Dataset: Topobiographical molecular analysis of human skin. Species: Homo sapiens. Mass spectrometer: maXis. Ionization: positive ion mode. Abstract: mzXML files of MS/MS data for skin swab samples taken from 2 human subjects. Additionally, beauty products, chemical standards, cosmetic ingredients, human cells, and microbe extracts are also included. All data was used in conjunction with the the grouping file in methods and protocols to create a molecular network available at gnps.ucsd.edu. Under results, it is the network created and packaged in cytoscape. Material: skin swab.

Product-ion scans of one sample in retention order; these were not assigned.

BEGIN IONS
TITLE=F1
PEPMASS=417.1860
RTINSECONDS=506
417.1863 100
415.4392 3
415.3571 5
415.2019 3
402.2194 9
401.2141 46
396.8825 3
382.3162 3
302.1179 3
299.2495 3
271.1550 4
249.1300 4
241.1952 3
202.1565 3
201.1157 3
177.0880 9
175.1082 3
149.0216 5
129.0495 3
114.0953 3
106.0390 3
101.0598 5
END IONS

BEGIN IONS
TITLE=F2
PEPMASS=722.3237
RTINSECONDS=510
722.3226 100
720.6301 6
720.5056 3
720.4430 3
719.4871 3
719.4254 3
719.3546 3
690.5320 4
689.2474 3
660.3733 3
600.3006 3
474.3447 3
473.2954 3
381.1141 5
378.1990 4
369.2197 3
367.1761 3
286.1683 4
283.2591 9
283.1494 3
278.2230 3
264.1749 3
253.1504 3
243.1755 3
183.0989 3
178.0915 5
177.0870 19
149.0947 3
124.1109 3
123.0423 8
113.0444 3
112.0826 3
111.0420 8
107.0878 3
106.0344 5
105.0314 21
END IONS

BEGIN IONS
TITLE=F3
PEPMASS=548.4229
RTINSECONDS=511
548.4261 100
546.2281 16
545.3911 14
543.3840 18
542.8875 37
542.3878 18
541.4141 12
540.9103 14
540.4102 35
539.9132 49
533.4489 25
528.3684 11
514.8735 11
506.3288 12
473.8380 11
350.2586 11
337.1001 16
327.7617 11
306.2755 13
295.2267 57
278.2217 13
277.2182 24
269.7239 18
252.1769 11
249.9591 11
239.2347 18
231.1941 24
214.1539 11
203.1046 11
173.1515 39
161.0910 11
159.1354 11
117.0878 14
115.1083 11
END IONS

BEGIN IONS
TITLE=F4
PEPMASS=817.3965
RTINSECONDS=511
817.3970 100
813.4309 4
801.4196 3
796.4174 3
695.3464 5
677.4028 3
654.6052 4
641.3149 2
599.2859 4
579.3033 3
577.2991 4
546.2410 4
545.2339 3
496.2891 3
483.3649 3
401.2146 3
399.1746 5
366.1352 6
365.1345 7
309.2122 3
299.1945 2
288.2977 2
201.1086 13
201.0499 3
178.0936 6
177.0907 5
175.1160 3
175.0187 2
155.1264 3
151.1115 2
135.1087 2
129.0534 4
111.0411 5
107.0878 5
105.0749 5
105.0317 8
END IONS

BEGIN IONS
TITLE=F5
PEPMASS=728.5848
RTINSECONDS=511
728.5857 100
725.5817 15
724.3120 9
713.0204 16
711.5571 20
708.4673 11
676.5896 9
580.4955 9
571.4862 11
570.4764 23
542.4036 18
483.3558 12
454.2498 12
453.2478 16
438.3732 10
435.2278 9
366.1278 24
365.1313 11
361.2305 9
338.1005 16
337.1557 9
337.1049 29
309.1907 9
297.2444 9
254.1477 10
227.1258 9
217.1612 9
185.1292 10
177.1023 11
147.1179 12
138.1273 9
133.0827 9
129.0631 10
109.0981 9
107.0857 17
103.0710 9
END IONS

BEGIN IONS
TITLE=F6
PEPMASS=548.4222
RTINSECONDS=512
548.4202 99
546.2324 11
546.0443 7
545.2490 8
543.3843 13
542.8960 10
542.3887 13
540.9141 37
540.4130 42
539.9117 100
386.8075 7
385.7915 8
356.7755 7
295.2287 11
290.2246 8
277.2152 11
272.2038 13
251.1801 13
241.1915 8
233.1748 14
233.0092 7
231.1929 10
203.0535 8
199.1010 7
185.1292 12
177.0877 7
174.1534 10
173.1537 22
135.0809 8
117.0917 20
115.1116 23
END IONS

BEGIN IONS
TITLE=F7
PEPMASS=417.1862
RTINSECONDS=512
417.1863 100
415.3554 2
415.2644 2
414.4326 2
414.3433 3
402.2151 7
401.2153 37
370.1151 3
273.1721 2
255.1723 3
245.2258 3
239.2322 5
205.1839 2
201.1076 5
177.0843 3
173.1221 2
171.1358 3
160.1259 3
149.0219 4
130.0769 3
129.0472 3
111.0452 3
105.0300 7
101.0600 2
END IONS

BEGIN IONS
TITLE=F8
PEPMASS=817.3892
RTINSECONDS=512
817.3990 100
815.5602 4
814.6321 3
814.4440 3
745.3433 3
695.3611 5
654.6009 4
600.2892 3
599.2737 4
578.2997 3
577.2980 4
545.2342 4
495.2620 4
473.3532 4
442.2076 3
441.2148 3
428.7482 3
423.1985 3
401.2093 3
400.3318 2
377.1866 3
366.1413 4
365.1349 16
273.1654 6
203.1187 2
201.1111 4
195.1317 2
184.0703 2
177.0898 11
165.0863 3
149.1432 2
123.0397 3
122.0836 3
113.0507 3
111.0409 4
105.0316 5
END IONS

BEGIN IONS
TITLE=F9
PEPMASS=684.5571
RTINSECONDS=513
684.5589 100
681.5682 21
668.5289 13
667.5350 36
663.4725 10
651.4785 8
624.5166 7
617.2859 7
483.1314 7
402.3312 7
401.2132 9
394.7464 7
387.2456 8
383.2457 7
377.1844 12
366.1384 13
365.1320 10
363.2682 8
341.1979 8
339.2491 8
339.1554 7
339.1078 10
318.1700 7
313.2737 9
295.2200 10
295.1570 7
285.1298 7
269.7098 7
266.1593 8
260.1541 7
227.1271 9
221.1326 11
189.1599 7
177.0891 9
155.1734 8
133.0832 19
END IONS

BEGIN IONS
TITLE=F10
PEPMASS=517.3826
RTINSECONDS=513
517.3812 20
515.3621 5
515.3268 2
515.2629 2
500.2386 3
499.2277 2
477.3106 3
379.2088 4
378.1986 2
377.1930 24
343.3276 2
313.1576 2
295.2219 1
261.1456 3
259.2601 1
239.1585 2
237.1519 2
234.1193 1
233.1100 2
231.1435 1
218.0527 2
195.1401 2
179.0909 3
178.0917 12
177.0898 100
175.9958 1
152.0735 2
149.0630 2
124.0422 1
123.0416 4
117.0705 2
111.0786 2
111.0430 2
109.0595 1
106.0342 6
105.0327 27
END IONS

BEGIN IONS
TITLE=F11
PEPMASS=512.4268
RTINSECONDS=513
510.4932 6
510.3926 5
471.1929 6
418.3026 6
377.1916 18
261.2230 7
241.1581 5
239.1608 15
225.2570 6
221.1515 9
213.1396 10
211.1320 11
211.0980 5
204.1429 5
202.1197 5
195.1290 8
193.1177 14
181.0910 5
177.0886 100
176.1145 5
175.1060 15
152.0769 8
151.0736 24
140.0735 5
139.0752 10
135.1168 5
130.0746 5
129.0518 9
121.0643 5
119.0862 5
117.0727 5
109.0621 5
105.0671 5
105.0325 18
103.0508 5
95.0855 5
END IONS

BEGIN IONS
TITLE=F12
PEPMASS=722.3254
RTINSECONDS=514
722.3217 100
720.6204 2
720.4718 1
719.5383 2
719.4882 2
719.3757 2
601.3023 1
600.2815 3
599.2831 5
545.2383 2
400.1809 1
399.1752 2
397.3895 1
385.3582 1
379.1505 2
378.1998 2
377.1922 2
345.1259 4
337.1027 3
309.2855 2
284.2666 3
283.2560 4
201.1147 1
177.0888 4
END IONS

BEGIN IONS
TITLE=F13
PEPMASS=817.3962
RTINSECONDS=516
817.3959 100
815.6078 3
815.5339 4
815.1219 3
813.4427 3
801.4197 3
772.8484 3
695.3725 3
654.6129 4
599.2859 5
597.8195 3
578.3065 4
577.2892 3
546.2318 3
545.2315 7
535.2778 3
495.2523 6
442.2139 4
441.2077 6
423.1915 3
418.3592 3
403.2144 4
377.1905 4
366.1297 7
365.1353 15
345.1267 3
262.2542 3
201.1124 7
177.0896 13
147.1010 3
143.1064 3
111.0435 7
109.1031 3
106.0718 3
105.0328 5
101.0684 3
END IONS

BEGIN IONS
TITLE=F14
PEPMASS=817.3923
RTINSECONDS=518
817.3934 100
815.4494 2
813.6244 2
813.4399 3
695.3710 2
577.2968 4
545.2394 3
543.3098 2
495.2491 3
474.2752 2
441.2083 3
430.3843 2
423.1999 2
405.2378 2
402.2171 3
377.1928 4
366.1397 4
365.1341 5
274.1674 2
273.1696 2
220.1422 2
206.1106 2
202.1148 2
201.1116 4
183.1026 3
177.0888 8
174.1702 2
169.0525 2
157.0490 2
129.0520 4
123.0423 2
121.1015 2
115.1126 2
111.0422 6
105.0322 3
101.0592 3
END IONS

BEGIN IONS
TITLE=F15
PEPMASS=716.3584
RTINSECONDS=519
716.3624 31
714.3707 5
713.3698 14
701.3443 2
701.0361 2
700.3401 4
699.3350 7
698.5851 3
698.5302 2
697.5490 4
696.5432 15
578.2999 7
577.2973 19
536.4930 2
535.4862 5
534.4844 16
523.2430 3
517.4811 3
516.4839 3
506.2407 3
505.2456 5
433.2226 2
378.1988 18
377.1938 62
262.2485 10
201.1111 3
183.1028 5
178.0927 15
177.0902 100
123.0434 5
117.0878 2
111.0421 11
106.0375 3
105.0325 33
101.0583 3
96.9949 2
END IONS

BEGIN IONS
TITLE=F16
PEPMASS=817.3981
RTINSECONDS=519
817.3967 100
815.5695 2
814.4247 2
746.3505 2
696.3798 3
642.3078 2
609.4697 2
604.3513 2
600.2832 2
599.2892 2
577.3062 2
545.2301 6
496.2589 3
495.2601 5
477.3457 3
441.2079 6
429.3781 2
401.2119 3
400.1768 2
382.4057 2
366.1352 2
365.1347 12
351.2453 2
275.1689 3
273.1667 4
255.1634 3
201.1118 8
199.1684 2
193.0269 2
192.1081 2
178.0975 2
177.0901 14
137.0406 2
111.1160 2
111.0429 4
105.0326 5
END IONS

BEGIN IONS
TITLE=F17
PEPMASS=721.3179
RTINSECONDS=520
721.3185 100
719.4777 2
719.3785 1
719.0266 1
718.3622 2
717.5627 1
599.2756 2
579.3082 1
578.3191 1
507.2391 1
454.9063 1
399.1707 1
380.2198 1
379.2049 1
378.1932 3
377.1946 3
361.2473 1
337.1082 1
296.2374 1
284.2565 1
283.2605 6
278.2162 1
267.1658 1
247.1787 1
201.1081 2
178.0935 4
177.0899 12
151.1104 1
137.0965 1
133.1033 1
129.0721 1
123.0444 4
111.0410 2
106.0357 2
105.0318 9
101.0624 1
END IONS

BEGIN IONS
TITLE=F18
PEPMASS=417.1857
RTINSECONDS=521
417.1874 100
415.3529 3
414.2585 3
414.1897 4
403.3786 13
402.2202 9
401.2158 61
399.2148 3
397.4095 3
397.3444 5
340.8382 3
336.1890 3
327.9720 4
281.2459 4
275.0385 3
239.1585 3
232.1755 3
202.1226 3
201.1102 6
199.0534 3
193.1484 3
178.0915 3
177.0916 3
171.1346 3
167.0345 3
156.0937 3
151.0971 8
129.0721 3
129.0540 3
123.0786 3
111.0400 3
109.1011 4
107.0816 3
106.0349 3
105.0355 7
101.0620 5
END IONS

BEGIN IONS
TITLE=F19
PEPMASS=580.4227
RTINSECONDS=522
580.4305 100
578.4506 26
577.9459 62
577.4496 58
572.4203 10
571.9094 18
571.4053 16
570.4487 7
569.9402 18
569.4338 31
568.9288 28
564.3986 7
485.3322 10
467.0806 7
427.2942 9
424.3138 9
417.8028 9
405.3026 7
347.2741 7
342.9299 8
289.2398 11
272.1971 12
269.7186 8
241.2004 7
233.1756 12
231.1948 8
199.1460 7
175.1309 10
173.1501 21
117.0907 8
END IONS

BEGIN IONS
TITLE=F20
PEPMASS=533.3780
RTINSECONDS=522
533.3794 100
531.3830 12
531.2303 7
530.3857 8
514.3458 10
513.3678 9
501.3519 7
495.3973 6
491.3293 10
405.2798 7
401.2207 10
377.1852 7
351.2304 7
342.6686 7
328.2746 7
309.2051 8
296.2599 11
280.2674 8
264.2685 12
249.1143 7
227.1935 8
193.1240 16
193.0821 7
155.1759 8
141.1122 9
137.0010 7
111.1122 7
111.0765 7
105.0688 9
102.0261 7
96.0865 7
END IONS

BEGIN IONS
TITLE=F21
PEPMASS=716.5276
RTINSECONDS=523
714.3731 7
713.4916 3
713.3734 11
700.3452 3
699.3396 6
697.5446 8
696.5378 8
681.4916 3
579.2983 3
578.2991 6
577.3000 10
535.4880 3
534.4827 3
517.4813 4
516.4775 3
511.4083 5
505.2467 6
415.2242 4
379.1943 3
378.1963 11
377.1947 42
283.2588 5
262.2516 9
255.1579 4
250.2515 4
227.1273 5
201.1090 4
179.0981 4
178.0939 12
177.0899 100
171.1017 3
123.0425 6
111.0428 3
106.0354 3
105.0330 17
101.0573 4
END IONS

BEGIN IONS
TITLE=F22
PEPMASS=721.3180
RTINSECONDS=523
719.7948 19
719.7250 26
718.7043 12
718.5862 30
717.5973 16
707.8340 9
599.4756 23
581.8871 10
578.4893 15
521.4189 10
505.4065 10
385.9259 10
381.2203 11
379.3196 12
378.3169 49
377.3154 24
345.2393 10
343.2594 9
296.2969 10
295.7426 10
285.3510 18
283.3525 40
233.2500 12
203.2454 10
185.1688 10
184.1555 10
178.1488 27
177.1905 10
177.1448 100
123.0805 27
119.1251 9
111.0782 18
110.1350 10
106.0689 17
105.0657 57
99.0713 10
END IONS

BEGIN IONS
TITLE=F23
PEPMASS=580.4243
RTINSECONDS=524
578.8151 79
578.3121 100
577.8116 63
572.7827 11
572.2724 33
571.7775 45
570.2979 55
569.7947 85
569.2935 48
521.5437 13
365.3683 11
330.9474 12
272.8754 11
270.8881 12
269.8859 18
269.2507 11
268.3344 11
263.3183 11
261.8712 11
243.8386 12
124.1519 13
END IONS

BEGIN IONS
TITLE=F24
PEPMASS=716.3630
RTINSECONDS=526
714.7552 6
714.6036 9
714.1714 2
713.7662 3
713.7249 2
713.5994 12
713.4648 2
699.5651 5
579.4822 2
578.4876 4
577.4836 13
514.6086 2
506.3981 2
505.4046 6
435.3761 2
378.3169 17
377.3138 32
295.3295 2
283.3510 3
273.2505 3
243.2527 2
214.2220 2
205.1609 2
201.1740 4
184.1674 2
183.1575 3
179.1517 3
178.1493 17
177.1463 100
155.1510 2
142.1236 2
129.0969 2
123.0810 3
111.0776 6
105.0648 34
101.0066 2
END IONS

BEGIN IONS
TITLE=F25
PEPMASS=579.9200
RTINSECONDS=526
578.1334 46
577.6304 100
576.6669 17
572.0901 25
571.5950 48
570.1102 33
569.6143 33
569.1119 29
562.6918 14
561.6769 29
560.6803 39
502.0245 16
465.4427 14
456.8513 15
307.3098 14
301.3261 17
296.3293 18
295.3182 30
295.2799 14
278.3044 20
277.3023 53
269.8054 27
260.3147 39
241.1916 14
233.2474 14
230.2325 14
227.2757 15
191.2441 15
END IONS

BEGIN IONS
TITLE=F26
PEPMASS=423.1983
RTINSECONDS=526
421.4793 89
421.3307 23
404.3683 11
377.4463 13
326.3714 12
325.3555 15
313.3558 13
312.3324 14
257.2590 11
255.2885 12
243.1721 11
225.1915 12
220.1738 12
218.2719 11
218.2225 30
217.2676 11
217.2275 100
212.2157 11
210.1957 11
209.2482 17
206.1761 13
203.2514 14
203.2070 15
191.2379 25
188.1766 11
185.1908 14
174.1870 21
173.1863 14
170.1655 11
163.1959 12
158.1499 13
155.1361 14
133.1434 11
121.1370 14
107.1198 13
95.1138 13
END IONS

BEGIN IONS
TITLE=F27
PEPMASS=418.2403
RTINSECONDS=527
416.3981 7
415.3075 3
402.2190 25
401.2840 4
401.2171 100
398.3853 4
386.7844 4
381.2831 3
281.2457 4
279.1258 4
273.1693 4
255.2043 4
251.0479 4
245.1825 4
231.1770 3
217.1564 10
215.1269 4
209.1186 4
201.1628 3
201.1198 7
195.1153 4
191.1779 6
177.0887 7
171.1217 4
168.0330 4
149.0223 8
129.0519 7
125.1319 4
121.1021 4
121.0250 5
119.0863 4
115.0512 4
111.0808 3
105.0351 4
99.0401 4
95.0857 4
END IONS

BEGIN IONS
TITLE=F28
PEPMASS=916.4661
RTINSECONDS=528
914.7689 16
913.9327 9
913.7610 14
900.7125 10
899.7083 8
799.6331 9
790.2369 17
778.6223 7
777.6428 11
678.1902 18
599.4715 14
579.4941 6
578.4883 12
577.4839 29
566.1422 9
545.4140 19
452.1031 7
434.0815 8
423.3306 7
379.3173 6
378.3122 11
377.3138 47
322.0374 7
320.0293 6
255.3129 6
255.2390 21
229.9969 6
228.9758 6
201.1730 15
183.1582 17
178.1509 21
177.1447 100
165.1396 6
111.0771 16
106.0692 7
105.0658 43
END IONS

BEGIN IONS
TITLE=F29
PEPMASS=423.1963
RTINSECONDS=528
421.4547 100
421.3546 24
421.2834 27
409.4795 30
408.4599 30
407.4582 51
406.2855 28
404.3507 18
403.3729 34
389.4376 27
385.2579 35
377.4336 42
329.2368 27
307.3513 31
281.1463 38
251.1262 44
245.3048 28
239.2251 42
217.2225 24
205.2404 27
195.1742 28
183.1666 28
177.1483 27
175.0715 30
169.1604 37
159.1616 32
149.1808 32
149.0695 24
121.0655 27
119.1218 59
111.0845 31
103.0835 35
99.0160 31
END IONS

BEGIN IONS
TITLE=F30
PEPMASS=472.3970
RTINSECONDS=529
469.7131 6
456.6596 10
455.6553 17
316.3807 7
315.3709 31
223.1691 8
193.1465 8
191.2248 8
185.1600 7
183.1332 7
177.1312 10
176.1276 8
175.1244 100
149.1188 7
145.1649 8
143.1584 33
125.1354 20
115.1216 7
97.1289 7
END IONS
